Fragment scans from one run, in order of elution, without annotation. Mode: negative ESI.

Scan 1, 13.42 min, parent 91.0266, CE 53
main peaks [above 20% of base peak]: [51.8712, 52.1068, 54.5503, 67.1352, 75.3031]

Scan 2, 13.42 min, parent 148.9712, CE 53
main peaks [above 20% of base peak]: [61.9886, 63.9929, 68.4368, 86.5056, 97.3751, 107.7512, 126.7799, 134.0257]

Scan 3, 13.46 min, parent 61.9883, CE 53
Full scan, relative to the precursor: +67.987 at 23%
main peaks [above 20% of base peak]: [61.9883]

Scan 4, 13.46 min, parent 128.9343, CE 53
main peaks [above 20% of base peak]: [50.9845, 51.0180, 56.0238, 84.9438, 113.8906, 127.0267]

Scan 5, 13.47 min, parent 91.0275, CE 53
main peaks [above 20% of base peak]: [52.7014, 53.9187, 58.2071, 62.4943, 66.1756, 70.4303]

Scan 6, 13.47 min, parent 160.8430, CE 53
main peaks [above 20% of base peak]: [51.3945, 55.6737, 68.1142, 85.3080, 90.1723, 160.8440]

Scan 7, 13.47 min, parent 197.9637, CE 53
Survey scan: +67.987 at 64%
main peaks [above 20% of base peak]: [61.9884]
other peaks [below 20%]: [63.8841, 64.0195, 64.1607, 117.6702]

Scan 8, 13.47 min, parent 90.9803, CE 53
main peaks [above 20% of base peak]: [51.3280, 52.0006]

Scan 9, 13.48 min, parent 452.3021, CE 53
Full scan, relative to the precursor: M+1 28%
main peaks [above 20% of base peak]: [53.0053, 61.9884, 91.9916, 168.8318]

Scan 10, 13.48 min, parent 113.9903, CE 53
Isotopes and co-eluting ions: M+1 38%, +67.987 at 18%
main peaks [above 20% of base peak]: [50.8773, 61.9268, 64.3171, 91.9935, 93.8438, 102.9470]

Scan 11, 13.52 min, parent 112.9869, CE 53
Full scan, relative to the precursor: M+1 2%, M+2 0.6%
main peaks [above 20% of base peak]: [68.9958]
other peaks [below 20%]: [112.9870]

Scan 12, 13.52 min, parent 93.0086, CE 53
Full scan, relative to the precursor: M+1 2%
main peaks [above 20% of base peak]: [54.5793, 59.6069, 65.1987, 69.3114, 71.3995, 74.1860, 87.8951, 91.3660]

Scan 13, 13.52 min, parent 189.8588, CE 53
main peaks [above 20% of base peak]: [61.9883, 143.8663, 161.8774]
other peaks [below 20%]: [56.0361, 74.0081, 78.1104, 91.9905, 97.9943]

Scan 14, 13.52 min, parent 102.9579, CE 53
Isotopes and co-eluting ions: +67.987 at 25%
main peaks [above 20% of base peak]: [59.1419, 59.9677, 61.9884, 70.1390, 91.9919]

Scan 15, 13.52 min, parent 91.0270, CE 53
main peaks [above 20% of base peak]: [50.0485, 50.9627, 52.6303, 57.7277, 64.2597, 76.6077, 76.6202, 85.6318, 86.2161]

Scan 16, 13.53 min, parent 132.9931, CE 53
main peaks [above 20% of base peak]: [68.9958, 75.9652, 91.9917, 112.9875]
other peaks [below 20%]: [53.0702, 64.9369, 89.9283]

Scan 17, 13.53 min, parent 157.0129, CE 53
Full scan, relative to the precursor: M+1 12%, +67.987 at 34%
main peaks [above 20% of base peak]: [54.2972, 60.1509, 63.9801, 76.3314, 81.2767, 88.3763, 89.0253, 91.9901, 110.2559]

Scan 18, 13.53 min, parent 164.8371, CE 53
main peaks [above 20% of base peak]: [51.2822, 55.3598, 57.7430, 58.0533, 64.2910, 65.2533, 77.6366, 78.9597]

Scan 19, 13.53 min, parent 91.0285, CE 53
main peaks [above 20% of base peak]: [56.6218, 65.6603, 69.0622, 83.0847, 87.6843, 87.8444]

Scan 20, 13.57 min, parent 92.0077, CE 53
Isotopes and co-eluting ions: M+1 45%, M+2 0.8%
main peaks [above 20% of base peak]: [50.5621, 51.6457, 52.6662, 68.4128]

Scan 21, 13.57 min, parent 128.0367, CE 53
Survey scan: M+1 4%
main peaks [above 20% of base peak]: [128.0368]
other peaks [below 20%]: [76.2056, 93.8092, 114.7768]

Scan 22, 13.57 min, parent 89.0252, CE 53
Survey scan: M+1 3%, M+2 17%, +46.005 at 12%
main peaks [above 20% of base peak]: [89.0251]
other peaks [below 20%]: [71.0141, 84.9601, 85.9775]

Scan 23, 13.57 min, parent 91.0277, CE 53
main peaks [above 20% of base peak]: [51.1907, 64.4792, 83.1268, 83.1322]

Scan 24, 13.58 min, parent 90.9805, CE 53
main peaks [above 20% of base peak]: [50.5409, 58.2096, 70.5963]

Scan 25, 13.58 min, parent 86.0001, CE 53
main peaks [above 20% of base peak]: [86.0002]
other peaks [below 20%]: [58.9475, 60.8900, 80.3732]

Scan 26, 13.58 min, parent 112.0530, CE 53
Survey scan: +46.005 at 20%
main peaks [above 20% of base peak]: [50.1786, 63.1457, 63.2363, 63.9843, 91.9917, 104.2920, 112.0531]

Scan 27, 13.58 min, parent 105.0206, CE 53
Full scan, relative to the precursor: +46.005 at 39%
main peaks [above 20% of base peak]: [59.0138, 72.1416, 102.1624]
other peaks [below 20%]: [56.6483, 59.0013, 65.8326, 69.3673, 86.6920, 99.6354]

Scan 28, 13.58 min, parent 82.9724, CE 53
main peaks [above 20% of base peak]: [53.4559, 63.7883, 70.6616, 74.1885]

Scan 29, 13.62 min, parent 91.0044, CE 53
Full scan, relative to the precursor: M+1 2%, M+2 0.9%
main peaks [above 20% of base peak]: [62.4336, 71.0362]

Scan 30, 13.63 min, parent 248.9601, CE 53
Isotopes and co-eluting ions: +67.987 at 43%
main peaks [above 20% of base peak]: [54.2214, 56.6806, 61.5792, 64.7368, 71.1706, 80.9342, 92.9211, 140.8563]

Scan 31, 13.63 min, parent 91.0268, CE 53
main peaks [above 20% of base peak]: [52.0697, 62.9382, 71.0697, 81.7945]

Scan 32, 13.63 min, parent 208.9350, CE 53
main peaks [above 20% of base peak]: [57.9852, 91.9897, 118.9742, 168.8669, 192.2433, 195.0626]

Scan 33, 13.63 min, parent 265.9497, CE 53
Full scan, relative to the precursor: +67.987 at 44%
main peaks [above 20% of base peak]: [61.9885, 91.9924]
other peaks [below 20%]: [54.6747, 71.5004, 78.1199, 79.4599, 150.3302, 159.1090, 172.6746, 211.7330]

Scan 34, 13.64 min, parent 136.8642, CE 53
main peaks [above 20% of base peak]: [70.8639, 92.4341, 128.9496, 136.8642]

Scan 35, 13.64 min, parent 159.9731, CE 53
main peaks [above 20% of base peak]: [61.9883]
other peaks [below 20%]: [91.9922, 94.0708, 119.0098]

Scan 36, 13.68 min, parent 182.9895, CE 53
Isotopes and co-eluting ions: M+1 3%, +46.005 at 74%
main peaks [above 20% of base peak]: [68.9958, 112.9871]

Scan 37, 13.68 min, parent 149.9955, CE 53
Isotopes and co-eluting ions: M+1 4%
main peaks [above 20% of base peak]: [53.0268, 62.0853, 86.9811, 91.1225, 149.9953]

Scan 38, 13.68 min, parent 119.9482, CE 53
main peaks [above 20% of base peak]: [61.9883]
other peaks [below 20%]: [77.7676, 90.4207, 91.9925, 97.2005, 100.1345]

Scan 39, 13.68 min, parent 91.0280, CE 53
main peaks [above 20% of base peak]: [57.2287, 58.5901, 69.9434, 70.4612, 86.1842]

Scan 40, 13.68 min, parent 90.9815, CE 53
main peaks [above 20% of base peak]: [67.6975]

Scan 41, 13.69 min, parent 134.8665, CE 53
main peaks [above 20% of base peak]: [65.0147, 89.0253, 92.0260, 134.8666]
other peaks [below 20%]: [61.0353, 66.0100, 120.8917]

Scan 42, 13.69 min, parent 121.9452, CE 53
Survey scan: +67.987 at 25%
main peaks [above 20% of base peak]: [61.9883]
other peaks [below 20%]: [87.9406, 91.9927]

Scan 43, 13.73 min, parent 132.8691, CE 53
main peaks [above 20% of base peak]: [68.9959, 132.8692]
other peaks [below 20%]: [53.2054, 57.5611, 75.4864, 87.8363, 120.5368]

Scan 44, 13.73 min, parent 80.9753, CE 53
main peaks [above 20% of base peak]: [55.8673, 62.7283, 72.0628]

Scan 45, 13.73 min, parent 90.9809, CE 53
main peaks [above 20% of base peak]: [64.2533, 74.8958, 75.8378, 79.9261]

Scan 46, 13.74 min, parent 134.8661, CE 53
main peaks [above 20% of base peak]: [65.0146, 92.0261, 134.8665]
other peaks [below 20%]: [51.9241]

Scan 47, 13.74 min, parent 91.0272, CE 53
main peaks [above 20% of base peak]: [62.5639, 78.8912]

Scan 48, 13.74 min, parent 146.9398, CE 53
main peaks [above 20% of base peak]: [61.9883]

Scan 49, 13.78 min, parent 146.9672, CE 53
main peaks [above 20% of base peak]: [61.9883]

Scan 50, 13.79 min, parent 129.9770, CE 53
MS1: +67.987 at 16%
main peaks [above 20% of base peak]: [61.9883]

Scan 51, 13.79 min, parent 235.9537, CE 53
main peaks [above 20% of base peak]: [61.9883]

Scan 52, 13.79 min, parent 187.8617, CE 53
main peaks [above 20% of base peak]: [61.9883, 141.8695, 159.8802]
other peaks [below 20%]: [64.0792, 91.9901, 131.9563]

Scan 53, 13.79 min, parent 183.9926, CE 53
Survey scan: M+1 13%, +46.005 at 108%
main peaks [above 20% of base peak]: [68.9958, 69.9992, 113.9903]
other peaks [below 20%]: [62.9152, 80.0758, 165.2055]

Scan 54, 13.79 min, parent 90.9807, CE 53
main peaks [above 20% of base peak]: [52.7384, 58.3477, 58.4536, 65.2474, 74.7868, 79.4528, 81.4443]

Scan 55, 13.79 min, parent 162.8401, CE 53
main peaks [above 20% of base peak]: [61.9883, 91.9912, 122.0586, 162.8406]
other peaks [below 20%]: [53.9664]

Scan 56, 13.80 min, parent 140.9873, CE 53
main peaks [above 20% of base peak]: [55.0225, 61.0312, 79.0320, 87.0485, 91.9911, 94.8593, 112.9522, 114.8641, 132.8691, 134.1211]

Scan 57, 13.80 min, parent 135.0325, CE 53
main peaks [above 20% of base peak]: [65.0145, 89.0251, 92.0263, 135.0329]
other peaks [below 20%]: [91.9886, 114.9841]

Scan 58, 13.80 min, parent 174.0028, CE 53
main peaks [above 20% of base peak]: [61.9884]
other peaks [below 20%]: [54.0487, 91.9924, 128.0370]

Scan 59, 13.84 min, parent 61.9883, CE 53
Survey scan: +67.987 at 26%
main peaks [above 20% of base peak]: [61.9883]

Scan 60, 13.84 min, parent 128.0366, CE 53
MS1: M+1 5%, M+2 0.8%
main peaks [above 20% of base peak]: [57.2176, 66.4561, 75.9437, 84.9438, 91.9909]

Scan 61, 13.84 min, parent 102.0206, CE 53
main peaks [above 20% of base peak]: [63.5901, 84.0099]

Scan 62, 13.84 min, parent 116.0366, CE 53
main peaks [above 20% of base peak]: [67.5083, 70.6626, 72.9987, 88.3118]

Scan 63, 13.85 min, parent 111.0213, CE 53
main peaks [above 20% of base peak]: [64.8720, 111.0217]

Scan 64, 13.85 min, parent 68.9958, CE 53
main peaks [above 20% of base peak]: [50.2023, 52.5779, 55.2136, 55.6796, 56.5160, 59.3852, 66.1586]

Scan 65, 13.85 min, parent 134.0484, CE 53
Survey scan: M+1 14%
main peaks [above 20% of base peak]: [54.9197, 91.9903, 107.0373, 134.0488]

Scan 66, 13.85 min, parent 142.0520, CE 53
main peaks [above 20% of base peak]: [69.5167, 87.5615, 91.9908, 97.0263, 103.9934, 139.5096]

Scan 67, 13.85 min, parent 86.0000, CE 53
main peaks [above 20% of base peak]: [51.4880, 53.4685, 55.3481, 55.5654, 67.7066]

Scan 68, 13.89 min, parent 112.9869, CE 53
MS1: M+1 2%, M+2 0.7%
main peaks [above 20% of base peak]: [68.9958]
other peaks [below 20%]: [112.9869]

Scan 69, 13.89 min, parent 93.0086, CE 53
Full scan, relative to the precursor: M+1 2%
main peaks [above 20% of base peak]: [54.6570, 62.6244, 63.0348, 65.0149, 65.8049, 93.0111]

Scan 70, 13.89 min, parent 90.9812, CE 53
main peaks [above 20% of base peak]: [60.2325, 72.1010, 81.4419]

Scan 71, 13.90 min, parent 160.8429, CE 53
main peaks [above 20% of base peak]: [160.8427]
other peaks [below 20%]: [60.3289, 62.4495, 78.4867, 91.9907, 106.3401, 115.3899]

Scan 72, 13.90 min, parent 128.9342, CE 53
main peaks [above 20% of base peak]: [50.8653, 75.7600, 84.9437]

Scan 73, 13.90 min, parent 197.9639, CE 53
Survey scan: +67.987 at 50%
main peaks [above 20% of base peak]: [61.9883]
other peaks [below 20%]: [68.9958, 120.0989, 141.8806, 147.0847, 183.9756, 196.1098]

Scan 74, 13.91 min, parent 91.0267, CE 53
main peaks [above 20% of base peak]: [51.4807, 52.2090, 71.4527, 76.2017, 84.0515, 89.2898]

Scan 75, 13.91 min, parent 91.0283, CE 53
main peaks [above 20% of base peak]: [67.1545, 69.7393, 75.5749]

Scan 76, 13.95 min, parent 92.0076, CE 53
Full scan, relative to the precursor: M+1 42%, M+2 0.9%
main peaks [above 20% of base peak]: [65.5704, 68.0110, 86.6895]

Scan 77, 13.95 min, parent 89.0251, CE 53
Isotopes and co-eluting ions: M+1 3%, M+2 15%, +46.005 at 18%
main peaks [above 20% of base peak]: [89.0251]
other peaks [below 20%]: [50.5035, 50.5235, 62.2059, 71.0140]

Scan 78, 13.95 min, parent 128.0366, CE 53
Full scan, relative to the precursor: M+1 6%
main peaks [above 20% of base peak]: [128.0367]
other peaks [below 20%]: [91.9895, 91.9942, 92.9636]

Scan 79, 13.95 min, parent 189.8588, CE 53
main peaks [above 20% of base peak]: [61.9883, 143.8665, 161.8768]
other peaks [below 20%]: [61.0011]

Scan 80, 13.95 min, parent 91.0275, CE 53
main peaks [above 20% of base peak]: [62.4963, 68.9347, 70.8530, 74.1045, 74.5659]

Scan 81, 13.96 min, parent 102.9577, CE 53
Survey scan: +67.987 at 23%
main peaks [above 20% of base peak]: [59.9079, 67.6796, 80.5115, 86.6987, 91.9898, 98.3588]

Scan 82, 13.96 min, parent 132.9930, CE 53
main peaks [above 20% of base peak]: [68.9957, 91.9925]
other peaks [below 20%]: [74.0886, 120.0886]

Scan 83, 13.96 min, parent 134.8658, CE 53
main peaks [above 20% of base peak]: [65.0146, 92.0262, 134.8666]
other peaks [below 20%]: [66.0099, 78.8776, 89.0252, 102.9352]

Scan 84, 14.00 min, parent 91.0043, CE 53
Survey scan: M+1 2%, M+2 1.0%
main peaks [above 20% of base peak]: [52.5954, 56.8824, 69.3043, 70.1577, 73.5963, 82.7539]

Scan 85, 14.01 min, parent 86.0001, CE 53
main peaks [above 20% of base peak]: [75.2919, 86.0003]

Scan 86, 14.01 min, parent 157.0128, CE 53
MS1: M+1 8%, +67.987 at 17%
main peaks [above 20% of base peak]: [52.0243, 89.0251, 101.0909]

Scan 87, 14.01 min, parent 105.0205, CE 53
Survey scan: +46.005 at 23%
main peaks [above 20% of base peak]: [59.0138]
other peaks [below 20%]: [54.5056, 79.3832, 91.9928]

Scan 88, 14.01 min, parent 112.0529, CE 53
main peaks [above 20% of base peak]: [59.9761, 77.1899, 112.0531]
other peaks [below 20%]: [50.9984, 86.3452]

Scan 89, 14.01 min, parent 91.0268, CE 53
main peaks [above 20% of base peak]: [69.9067, 71.5673, 74.9219, 80.4194, 87.0799]

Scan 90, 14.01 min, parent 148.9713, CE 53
main peaks [above 20% of base peak]: [56.0242, 61.9883, 63.9927, 70.9003, 84.0889, 91.9919, 113.8478, 134.0244]

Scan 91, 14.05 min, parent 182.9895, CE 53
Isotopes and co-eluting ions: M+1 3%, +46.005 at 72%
main peaks [above 20% of base peak]: [68.9958, 112.9871]

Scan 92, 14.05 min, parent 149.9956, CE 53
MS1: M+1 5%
main peaks [above 20% of base peak]: [61.9333, 71.8765, 78.1119, 109.0134, 149.9953]

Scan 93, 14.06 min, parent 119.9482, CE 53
main peaks [above 20% of base peak]: [61.9884]
other peaks [below 20%]: [55.1304, 60.5809, 63.5820, 85.8626, 92.6181]

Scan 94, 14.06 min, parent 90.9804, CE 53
main peaks [above 20% of base peak]: [55.9273, 61.0278, 69.0289, 70.3874, 78.1790, 81.4088, 89.2066]

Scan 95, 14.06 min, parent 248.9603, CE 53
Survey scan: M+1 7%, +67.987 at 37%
main peaks [above 20% of base peak]: [56.2246, 71.5324, 75.4821, 75.5004, 91.9925, 102.1346, 136.1418, 163.4473]

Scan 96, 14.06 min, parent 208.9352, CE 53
main peaks [above 20% of base peak]: [54.5283, 64.4373, 71.6933, 91.9898, 94.6430, 113.9446, 128.9418]

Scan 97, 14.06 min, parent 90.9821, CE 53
main peaks [above 20% of base peak]: [54.4254, 54.5637, 55.7728, 67.4390, 72.7815, 76.7979, 86.6409]

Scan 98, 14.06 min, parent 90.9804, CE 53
main peaks [above 20% of base peak]: [53.9998, 73.0484, 89.1027]

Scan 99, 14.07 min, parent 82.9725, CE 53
main peaks [above 20% of base peak]: [59.5478, 61.5811, 81.4383]

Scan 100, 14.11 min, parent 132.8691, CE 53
main peaks [above 20% of base peak]: [68.9959, 132.8693]
other peaks [below 20%]: [78.2483, 91.9908]

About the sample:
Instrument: Thermo Q Exactive Orbitrap
Sample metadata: run type: blank
Dataset: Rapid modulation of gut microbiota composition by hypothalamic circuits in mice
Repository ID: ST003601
